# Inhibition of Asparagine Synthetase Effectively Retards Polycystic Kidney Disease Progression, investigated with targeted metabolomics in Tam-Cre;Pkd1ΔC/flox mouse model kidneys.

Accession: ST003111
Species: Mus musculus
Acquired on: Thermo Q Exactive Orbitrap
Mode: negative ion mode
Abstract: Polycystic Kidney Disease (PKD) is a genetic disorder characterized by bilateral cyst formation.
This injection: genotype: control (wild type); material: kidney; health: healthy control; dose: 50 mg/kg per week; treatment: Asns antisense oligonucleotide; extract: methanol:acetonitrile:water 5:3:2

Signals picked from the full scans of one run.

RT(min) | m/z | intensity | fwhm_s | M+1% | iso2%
2.24 | 750.545 | 3.6e5 | 10 | - | -
2.24 | 97.328 | 2.9e5 | 35 | - | -
2.24 | 537.311 | 1.9e5 | 1 | - | -
2.24 | 714.508 | 1.5e5 | 15 | 46 | -
2.24 | 789.548 | 1.5e5 | 4 | - | -
2.24 | 725.493 | 1.2e5 | 3 | - | -
2.24 | 297.280 | 1.1e5 | 5 | - | -
2.24 | 922.491 | 9.5e4 | 7 | - | -
2.24 | 327.180 | 7.4e4 | 3 | - | -
2.24 | 97.041 | 7.1e4 | 2 | - | -
2.25 | 243.197 | 3.7e5 | 2 | - | -
2.25 | 645.532 | 2.9e5 | 2 | 53 | -
2.25 | 136.863 | 2.0e5 | 2 | - | -
2.25 | 425.364 | 1.4e5 | 7 | - | -
2.25 | 112.988 | 8.4e4 | 1 | - | -
2.25 | 122.976 | 7.8e4 | 4 | - | -
2.25 | 97.579 | 6.6e4 | 50 | - | -
2.25 | 834.529 | 3.9e5 | 8 | 64 | -
2.25 | 786.529 | 2.6e5 | 7 | - | -
2.25 | 388.156 | 2.0e5 | 1 | - | -
2.25 | 375.277 | 1.6e5 | 2 | - | -
2.25 | 804.575 | 9.1e4 | 4 | - | -
2.25 | 287.994 | 8.0e4 | 2 | - | -
2.25 | 161.045 | 6.3e4 | 1 | - | -
2.25 | 160.937 | 5.8e4 | 2 | - | -
2.26 | 389.292 | 5.6e5 | 12 | 14 | -
2.26 | 96.615 | 1.8e5 | 4 | - | -
2.26 | 137.892 | 1.1e5 | 8 | - | -
2.26 | 227.015 | 1.1e5 | 2 | - | -
2.26 | 96.727 | 1.0e5 | 2 | - | -
2.26 | 85.501 | 5.3e5 | 1 | - | -
2.26 | 302.234 | 3.0e5 | 1 | - | -
2.26 | 740.524 | 2.4e5 | 8 | 57 | -
2.26 | 408.268 | 1.4e5 | 2 | - | -
2.26 | 393.313 | 1.1e5 | 5 | - | -
2.26 | 383.280 | 1.0e5 | 2 | - | -
2.26 | 723.981 | 9.5e4 | 2 | - | -
2.26 | 202.082 | 6.9e4 | 4 | - | -
2.27 | 91.170 | 4.4e5 | 1 | - | -
2.27 | 743.522 | 2.2e5 | 5 | 42 | -
2.27 | 165.041 | 1.6e5 | 6 | - | -
2.27 | 375.309 | 1.3e5 | 1 | - | -
2.27 | 85.724 | 6.0e4 | 2 | - | -
2.27 | 85.612 | 3.8e5 | 2 | - | -
2.27 | 295.228 | 3.7e5 | 1 | - | -
2.27 | 327.254 | 3.6e5 | 2 | - | -
2.27 | 386.274 | 2.8e5 | 2 | - | -
2.27 | 325.079 | 2.1e5 | 1 | - | -
2.27 | 241.072 | 1.1e5 | 7 | - | -
2.27 | 287.223 | 9.3e4 | 2 | - | -
2.27 | 293.212 | 8.8e4 | 5 | - | -
2.28 | 774.544 | 2.5e5 | 7 | - | -
2.28 | 788.545 | 2.0e5 | 5 | - | -
2.28 | 340.203 | 1.6e5 | 8 | - | -
2.28 | 368.193 | 1.4e5 | 12 | - | -
2.28 | 241.181 | 1.4e5 | 1 | - | -
2.28 | 765.507 | 1.4e5 | 5 | - | -
2.28 | 713.494 | 1.2e5 | 2 | - | -
2.28 | 404.328 | 1.2e5 | 6 | - | -
2.28 | 156.912 | 1.1e5 | 6 | - | -
2.28 | 185.082 | 1.0e5 | 9 | - | -
2.28 | 724.485 | 1.0e5 | 6 | - | -
2.28 | 455.267 | 9.8e4 | 5 | - | -
2.28 | 723.498 | 9.0e4 | 5 | - | -
2.28 | 168.989 | 8.6e4 | 2 | - | -
2.28 | 93.824 | 7.4e4 | 15 | - | -
2.28 | 419.283 | 5.7e4 | 2 | - | -
2.28 | 768.545 | 2.4e5 | 9 | - | -
2.28 | 919.444 | 2.1e5 | 2 | 57 | -
2.28 | 91.281 | 1.8e5 | 2 | - | -
2.28 | 389.335 | 1.6e5 | 8 | - | -
2.28 | 561.438 | 1.4e5 | 4 | - | -
2.28 | 248.582 | 1.1e5 | 4 | - | -
2.28 | 204.881 | 1.1e5 | 2 | - | -
2.28 | 313.165 | 1.1e5 | 4 | - | -
2.28 | 791.487 | 9.6e4 | 3 | - | -
2.28 | 671.465 | 9.0e4 | 3 | - | -
2.28 | 281.249 | 8.6e4 | 3 | - | -
2.28 | 90.059 | 7.3e4 | 6 | - | -
2.29 | 834.577 | 2.7e5 | 1 | - | -
2.29 | 749.532 | 2.4e5 | 6 | - | -
2.29 | 791.543 | 2.1e5 | 6 | 52 | -
2.29 | 272.231 | 2.0e5 | 3 | - | -
2.29 | 809.512 | 1.7e5 | 2 | - | -
2.29 | 737.495 | 1.1e5 | 4 | - | -
2.29 | 471.263 | 9.7e4 | 6 | - | -
2.29 | 387.276 | 9.1e4 | 2 | - | -
2.29 | 267.197 | 8.3e4 | 3 | - | -
2.29 | 345.168 | 8.2e4 | 4 | - | -
2.29 | 887.556 | 7.5e4 | 2 | - | -
2.29 | 277.184 | 6.9e4 | 2 | - | -
2.29 | 613.033 | 2.0e5 | 2 | - | -
2.29 | 758.477 | 2.0e5 | 1 | - | -
2.29 | 421.148 | 1.3e5 | 14 | - | -
2.29 | 725.996 | 1.2e5 | 4 | 98 | -
2.29 | 399.275 | 1.1e5 | 2 | - | -
2.29 | 341.181 | 8.2e4 | 3 | - | -
2.29 | 409.262 | 6.6e4 | 3 | - | -
2.29 | 97.947 | 2.7e5 | 2 | - | -
2.29 | 389.331 | 2.5e5 | 19 | - | -
2.29 | 136.863 | 2.1e5 | 4 | - | -
2.29 | 444.245 | 1.9e5 | 12 | - | -
2.29 | 375.277 | 1.5e5 | 4 | - | -
2.29 | 599.508 | 1.4e5 | 3 | - | -
2.29 | 527.450 | 1.3e5 | 1 | - | -
2.29 | 98.059 | 1.3e5 | 2 | - | -
2.29 | 831.503 | 1.2e5 | 5 | 56 | -
2.29 | 481.302 | 8.5e4 | 12 | - | -
2.29 | 393.296 | 8.4e4 | 2 | - | -
2.29 | 817.580 | 8.2e4 | 4 | - | -
2.29 | 390.294 | 8.0e4 | 5 | - | -
2.29 | 74.025 | 7.6e4 | 10 | - | -
2.29 | 222.125 | 6.9e4 | 9 | - | -
2.29 | 393.287 | 6.7e4 | 2 | - | -
2.29 | 161.046 | 5.5e4 | 1 | - | -
2.29 | 934.538 | 5.3e4 | 2 | - | -
2.30 | 907.534 | 6.2e5 | 2 | 43 | -
2.30 | 342.173 | 1.9e5 | 15 | - | -
2.30 | 93.949 | 1.1e5 | 3 | - | -
2.30 | 761.534 | 1.1e5 | 14 | - | -
2.30 | 390.329 | 9.6e4 | 2 | - | -
2.30 | 119.035 | 8.2e4 | 4 | - | -
2.30 | 85.029 | 7.9e4 | 2 | - | -
2.30 | 126.936 | 7.3e4 | 6 | - | -
2.30 | 419.346 | 5.6e4 | 3 | - | -
2.30 | 778.502 | 1.0e5 | 4 | - | -
2.30 | 807.519 | 9.5e4 | 2 | - | -
2.30 | 229.072 | 8.2e4 | 23 | - | -
2.31 | 197.155 | 1.8e5 | 2 | - | -
2.31 | 487.419 | 9.6e4 | 2 | - | -
2.31 | 276.030 | 6.6e4 | 3 | - | -
2.31 | 145.051 | 6.0e4 | 4 | - | -
2.31 | 134.865 | 4.9e5 | 33 | - | -
2.31 | 408.268 | 1.5e5 | 5 | - | -
2.31 | 539.326 | 1.4e5 | 16 | - | -
2.31 | 779.590 | 1.2e5 | 3 | 57 | -
2.31 | 767.487 | 1.1e5 | 4 | - | -
2.31 | 85.171 | 7.9e4 | 7 | - | -
2.31 | 217.854 | 7.5e4 | 6 | - | -
2.32 | 88.391 | 2.3e5 | 2 | - | -
2.32 | 341.270 | 1.7e5 | 2 | - | -
2.32 | 751.547 | 1.6e5 | 13 | - | -
2.32 | 836.542 | 1.4e5 | 5 | - | -
2.32 | 88.503 | 9.6e4 | 2 | - | -
2.32 | 512.290 | 9.0e4 | 9 | - | -
2.32 | 575.417 | 8.9e4 | 2 | - | -
2.32 | 443.141 | 7.7e4 | 2 | - | -
2.32 | 143.035 | 7.7e4 | 6 | - | -
2.32 | 202.076 | 7.3e4 | 3 | - | -
2.32 | 757.503 | 5.8e4 | 1 | - | -
2.32 | 734.477 | 5.2e5 | 2 | 56 | -
2.32 | 166.994 | 3.1e5 | 66 | - | -
2.32 | 173.082 | 7.4e4 | 2 | - | -
2.32 | 501.435 | 6.6e4 | 3 | - | -
2.33 | 130.944 | 1.0e5 | 32 | - | -
2.33 | 138.860 | 7.3e4 | 3 | - | -
2.33 | 112.955 | 2.6e5 | 12 | - | -
2.33 | 194.049 | 1.3e5 | 9 | - | -
2.33 | 389.342 | 1.0e5 | 11 | - | -
2.33 | 227.015 | 8.1e4 | 2 | - | -
2.33 | 541.375 | 5.1e5 | 1 | 30 | -
2.33 | 135.895 | 3.8e5 | 18 | - | -
2.33 | 491.359 | 3.8e5 | 2 | - | -
2.33 | 191.181 | 2.4e5 | 1 | - | -
2.33 | 709.563 | 1.4e5 | 1 | - | -
2.33 | 143.071 | 1.4e5 | 9 | - | -
2.33 | 345.168 | 9.5e4 | 9 | - | -
2.33 | 538.377 | 7.1e4 | 3 | - | -
2.34 | 136.863 | 1.8e5 | 3 | - | -
2.34 | 247.170 | 1.5e5 | 1 | - | -
2.34 | 118.918 | 1.3e5 | 9 | - | -
2.34 | 137.892 | 1.2e5 | 5 | - | -
2.34 | 136.965 | 9.6e4 | 3 | - | -
2.34 | 725.494 | 9.6e4 | 3 | - | -
2.34 | 343.177 | 9.1e4 | 11 | - | -
2.34 | 589.469 | 6.8e4 | 4 | - | -
2.34 | 66.010 | 6.8e4 | 1 | - | -
2.34 | 445.336 | 6.1e4 | 2 | - | -
2.34 | 470.261 | 3.8e5 | 16 | - | -
2.34 | 389.286 | 2.3e5 | 2 | - | -
2.34 | 311.296 | 1.1e5 | 2 | - | -
2.34 | 547.422 | 8.8e4 | 8 | - | -
2.34 | 299.259 | 6.3e4 | 2 | - | -
2.34 | 91.305 | 5.7e4 | 4 | - | -
2.35 | 329.288 | 3.2e5 | 38 | 36 | -
2.35 | 426.187 | 2.9e5 | 10 | - | -
2.35 | 445.239 | 2.4e5 | 23 | - | -
2.35 | 629.003 | 1.9e5 | 1 | - | -
2.35 | 285.244 | 1.7e5 | 4 | - | -
2.35 | 365.203 | 1.1e5 | 4 | - | -
2.35 | 599.508 | 1.1e5 | 1 | - | -
2.35 | 95.952 | 1.0e5 | 11 | - | -
2.35 | 137.987 | 9.2e4 | 5 | - | -
2.35 | 808.510 | 7.4e4 | 8 | - | -
2.35 | 277.184 | 7.1e4 | 3 | - | -
2.35 | 389.256 | 6.7e4 | 1 | - | -
2.35 | 126.965 | 5.5e5 | 4 | - | -
2.35 | 603.482 | 3.4e5 | 1 | - | -
2.35 | 878.603 | 2.9e5 | 2 | 67 | -
2.35 | 760.492 | 2.8e5 | 11 | - | -
2.35 | 611.384 | 2.7e5 | 15 | - | -
2.35 | 392.284 | 2.6e5 | 29 | - | -
2.35 | 614.358 | 2.0e5 | 2 | - | -
2.35 | 568.982 | 1.9e5 | 1 | - | -
2.35 | 149.010 | 1.1e5 | 1 | - | -
2.35 | 405.286 | 9.4e4 | 10 | - | -
2.35 | 393.313 | 9.4e4 | 2 | - | -
2.35 | 196.028 | 9.3e4 | 16 | - | -
2.35 | 600.204 | 9.0e4 | 4 | - | -
2.35 | 399.269 | 8.5e4 | 3 | - | -
2.35 | 563.249 | 8.2e4 | 3 | - | -
2.35 | 369.259 | 8.0e4 | 2 | - | -
2.35 | 378.302 | 5.9e4 | 5 | - | -
2.35 | 276.030 | 5.8e4 | 3 | - | -
2.36 | 223.170 | 4.3e5 | 2 | - | -
2.36 | 95.280 | 4.0e5 | 2 | - | -
2.36 | 295.228 | 3.3e5 | 2 | - | -
2.36 | 166.040 | 1.6e5 | 1 | - | -
2.36 | 157.051 | 1.6e5 | 3 | - | -
2.36 | 229.196 | 1.5e5 | 1 | - | -
2.36 | 776.553 | 1.5e5 | 7 | - | -
2.36 | 283.228 | 1.4e5 | 2 | - | -
2.36 | 122.976 | 1.3e5 | 12 | - | -
2.36 | 257.212 | 1.1e5 | 1 | - | -
2.36 | 816.576 | 9.7e4 | 8 | - | -
2.36 | 759.480 | 8.7e4 | 4 | - | -
2.36 | 847.549 | 3.1e5 | 3 | - | -
2.36 | 525.282 | 3.1e5 | 4 | - | -
2.36 | 95.392 | 1.9e5 | 2 | - | -
2.36 | 344.175 | 1.8e5 | 5 | - | -
2.36 | 401.141 | 1.3e5 | 7 | - | -
2.36 | 553.466 | 1.3e5 | 1 | - | -
2.36 | 589.336 | 8.1e4 | 12 | - | -
2.36 | 751.492 | 7.6e4 | 2 | - | -
2.36 | 72.993 | 7.5e4 | 5 | - | -
2.36 | 413.291 | 7.5e4 | 3 | - | -
2.36 | 199.007 | 6.9e4 | 4 | - | -
2.36 | 98.283 | 6.4e4 | 2 | - | -
2.37 | 99.926 | 2.6e5 | 25 | - | -
2.37 | 98.171 | 1.2e5 | 3 | - | -
2.37 | 125.900 | 6.5e4 | 4 | - | -
2.37 | 862.608 | 1.7e5 | 2 | - | -
2.37 | 255.088 | 1.4e5 | 2 | - | -
2.37 | 888.624 | 1.1e5 | 2 | - | -
2.37 | 241.217 | 9.8e4 | 7 | - | -
2.37 | 99.009 | 8.5e4 | 2 | - | -
2.37 | 136.965 | 7.5e4 | 1 | - | -
2.37 | 427.307 | 7.3e4 | 1 | - | -
2.37 | 65.015 | 6.4e4 | 2 | - | -
2.37 | 159.030 | 5.7e4 | 2 | - | -
2.37 | 615.360 | 5.5e4 | 2 | - | -
2.38 | 588.342 | 6.9e4 | 5 | - | -
2.38 | 533.352 | 4.0e5 | 21 | - | -
2.38 | 552.273 | 3.9e5 | 2 | 27 | -
2.38 | 297.280 | 1.9e5 | 4 | 26 | -
2.38 | 91.282 | 1.8e5 | 3 | - | -
2.38 | 327.254 | 1.7e5 | 1 | - | -
2.38 | 794.534 | 1.0e5 | 9 | - | -
2.38 | 91.394 | 9.5e4 | 2 | - | -
2.38 | 397.254 | 9.2e4 | 7 | - | -
2.38 | 379.244 | 8.0e4 | 12 | - | -
2.38 | 599.508 | 7.6e4 | 3 | - | -
2.38 | 491.191 | 5.4e4 | 2 | - | -
2.38 | 403.138 | 5.4e4 | 2 | - | -
2.38 | 136.863 | 1.9e5 | 2 | - | -
2.38 | 160.937 | 1.1e5 | 7 | - | -
2.38 | 784.492 | 9.3e4 | 5 | - | -
2.38 | 287.114 | 6.3e4 | 3 | - | -
2.38 | 317.124 | 5.7e4 | 2 | - | -
2.39 | 389.326 | 5.2e5 | 8 | - | -
2.39 | 775.549 | 3.1e5 | 13 | - | -
2.39 | 387.294 | 1.2e5 | 27 | - | -
2.39 | 75.009 | 9.3e4 | 6 | - | -
2.39 | 202.076 | 6.3e4 | 5 | - | -
2.39 | 344.170 | 5.6e4 | 2 | - | -
2.39 | 99.045 | 5.3e4 | 2 | - | -
2.39 | 83.025 | 5.7e5 | 3 | - | -
2.39 | 585.529 | 1.9e5 | 16 | - | -
2.39 | 383.317 | 9.1e4 | 3 | - | -
2.39 | 185.082 | 8.4e4 | 5 | - | -
2.39 | 596.348 | 7.6e4 | 15 | - | -
2.39 | 452.295 | 7.4e4 | 2 | - | -
2.39 | 185.046 | 5.9e4 | 2 | - | -
2.40 | 745.503 | 5.1e5 | 4 | - | -
2.40 | 873.565 | 1.6e5 | 1 | 58 | -
2.40 | 677.449 | 9.7e4 | 15 | - | -
2.40 | 487.419 | 9.0e4 | 2 | - | -
2.40 | 367.285 | 8.5e4 | 1 | - | -
2.40 | 541.466 | 7.4e4 | 2 | - | -
2.40 | 412.172 | 5.4e4 | 7 | - | -
2.40 | 85.725 | 3.2e5 | 2 | - | -
2.40 | 85.836 | 1.3e5 | 2 | - | -
2.40 | 211.170 | 1.1e5 | 3 | - | -
2.40 | 119.933 | 8.3e4 | 12 | - | -
2.40 | 125.900 | 7.1e4 | 7 | - | -
2.40 | 679.547 | 6.4e4 | 6 | - | -
2.40 | 124.007 | 6.2e4 | 3 | - | -
2.40 | 779.591 | 6.1e4 | 6 | - | -
2.40 | 174.049 | 6.0e4 | 2 | - | -
2.40 | 902.522 | 6.0e4 | 3 | - | -
2.41 | 759.565 | 6.7e4 | 3 | - | -
2.41 | 315.254 | 2.4e5 | 1 | - | -
2.41 | 68.996 | 2.3e5 | 26 | - | -
2.41 | 136.863 | 1.7e5 | 1 | - | -
2.41 | 408.269 | 1.1e5 | 11 | - | -
2.41 | 743.543 | 9.0e4 | 2 | - | -
2.41 | 737.496 | 7.7e4 | 5 | - | -
2.41 | 871.443 | 7.1e4 | 1 | 82 | -
2.41 | 524.242 | 6.4e4 | 5 | - | -
2.42 | 429.214 | 4.0e5 | 7 | 26 | -
2.42 | 418.344 | 3.0e5 | 29 | - | -
2.42 | 515.236 | 7.0e4 | 5 | - | -
2.42 | 221.082 | 6.8e4 | 8 | - | -
2.42 | 261.985 | 6.7e4 | 9 | - | -
2.42 | 270.216 | 5.5e4 | 3 | - | -
2.42 | 71.014 | 1.6e5 | 4 | - | -
2.42 | 631.498 | 1.4e5 | 1 | - | -
2.42 | 557.333 | 1.2e5 | 2 | - | -
2.42 | 249.186 | 1.1e5 | 1 | - | -
2.42 | 481.302 | 1.0e5 | 1 | - | -
2.42 | 243.087 | 8.1e4 | 12 | - | -
2.42 | 611.329 | 7.8e4 | 6 | - | -
2.42 | 605.408 | 6.9e4 | 5 | - | -
2.42 | 895.534 | 6.5e4 | 2 | - | -
2.42 | 237.099 | 5.7e4 | 3 | - | -
2.42 | 726.502 | 5.7e4 | 2 | - | -
2.42 | 353.206 | 5.4e4 | 3 | - | -
2.42 | 84.009 | 9.4e4 | 5 | - | -
2.42 | 169.051 | 7.0e4 | 8 | - | -
2.42 | 723.498 | 6.4e4 | 7 | - | -
2.42 | 341.196 | 6.3e4 | 6 | - | -
2.42 | 569.329 | 5.6e4 | 2 | - | -
2.43 | 333.220 | 1.3e5 | 2 | - | -
2.43 | 185.118 | 6.0e4 | 6 | - | -
2.43 | 673.563 | 4.2e5 | 1 | 50 | -
2.43 | 607.443 | 1.4e5 | 1 | - | -
2.43 | 525.201 | 1.3e5 | 18 | - | -
2.43 | 565.343 | 1.0e5 | 2 | - | -
2.43 | 227.015 | 1.0e5 | 15 | - | -
2.43 | 242.176 | 7.1e4 | 10 | - | -
2.43 | 852.573 | 7.0e4 | 6 | - | -
2.43 | 207.106 | 5.6e4 | 3 | - | -
2.44 | 361.187 | 2.5e5 | 1 | - | -
2.44 | 743.487 | 1.8e5 | 2 | - | -
2.44 | 564.344 | 1.2e5 | 3 | - | -
2.44 | 112.988 | 7.9e4 | 5 | - | -
2.44 | 608.384 | 7.0e4 | 7 | - | -
2.44 | 335.217 | 6.3e4 | 2 | - | -
2.44 | 301.166 | 2.2e5 | 2 | - | -
2.44 | 136.863 | 1.9e5 | 4 | - | -
2.44 | 827.564 | 1.2e5 | 4 | - | -
2.44 | 807.502 | 1.1e5 | 6 | - | -
2.44 | 375.310 | 8.8e4 | 2 | - | -
2.44 | 406.309 | 7.7e4 | 1 | - | -
2.45 | 145.051 | 2.5e5 | 2 | - | -
2.45 | 613.559 | 1.7e5 | 11 | - | -
2.45 | 389.254 | 8.3e4 | 6 | - | -
2.45 | 603.448 | 6.4e4 | 2 | - | -
2.45 | 301.129 | 5.4e4 | 2 | - | -
2.45 | 538.377 | 1.0e5 | 7 | - | -
2.45 | 160.937 | 8.9e4 | 2 | - | -
2.45 | 744.492 | 7.5e4 | 2 | - | -
2.45 | 898.490 | 5.3e4 | 4 | - | -
2.46 | 447.064 | 5.9e5 | 2 | 31 | 18
2.46 | 389.283 | 1.3e5 | 3 | - | -
2.46 | 287.114 | 9.3e4 | 14 | - | -
2.46 | 126.936 | 5.8e4 | 4 | - | -
2.46 | 737.476 | 1.8e5 | 4 | - | -
2.46 | 325.217 | 1.1e5 | 1 | - | -
2.46 | 75.009 | 7.1e4 | 4 | - | -
2.46 | 445.336 | 5.9e4 | 14 | - | -
2.47 | 269.212 | 4.3e5 | 1 | 21 | -
2.47 | 389.335 | 1.2e5 | 2 | - | -
2.47 | 305.179 | 1.0e5 | 5 | - | -
2.47 | 563.249 | 6.7e4 | 5 | - | -
2.47 | 241.108 | 6.4e4 | 6 | - | -
2.47 | 409.262 | 7.5e4 | 3 | - | -
2.47 | 614.563 | 6.7e4 | 4 | - | -
2.47 | 341.181 | 5.9e4 | 2 | - | -
2.47 | 83.025 | 4.3e5 | 1 | - | -
2.47 | 747.566 | 1.2e5 | 13 | - | -
2.47 | 551.363 | 1.1e5 | 10 | - | -
2.47 | 160.937 | 1.1e5 | 3 | - | -
2.47 | 742.482 | 7.8e4 | 2 | - | -
2.47 | 862.433 | 5.7e4 | 4 | - | -
2.48 | 299.202 | 3.9e5 | 1 | - | -
2.48 | 369.301 | 2.4e5 | 1 | - | -
2.48 | 629.497 | 2.1e5 | 2 | 36 | -
2.48 | 84.724 | 2.1e5 | 3 | - | -
2.48 | 429.285 | 1.9e5 | 2 | - | -
2.48 | 341.270 | 1.1e5 | 2 | - | -
2.48 | 84.835 | 8.3e4 | 4 | - | -
2.48 | 390.295 | 7.7e4 | 7 | - | -
2.48 | 222.125 | 6.6e4 | 2 | - | -
2.48 | 723.497 | 5.3e4 | 3 | - | -
2.48 | 271.228 | 5.4e5 | 2 | 23 | -
2.48 | 531.391 | 1.7e5 | 2 | 44 | -
2.48 | 601.523 | 8.8e4 | 1 | - | -
2.48 | 738.481 | 8.7e4 | 3 | - | -
2.48 | 699.579 | 8.3e4 | 1 | - | -
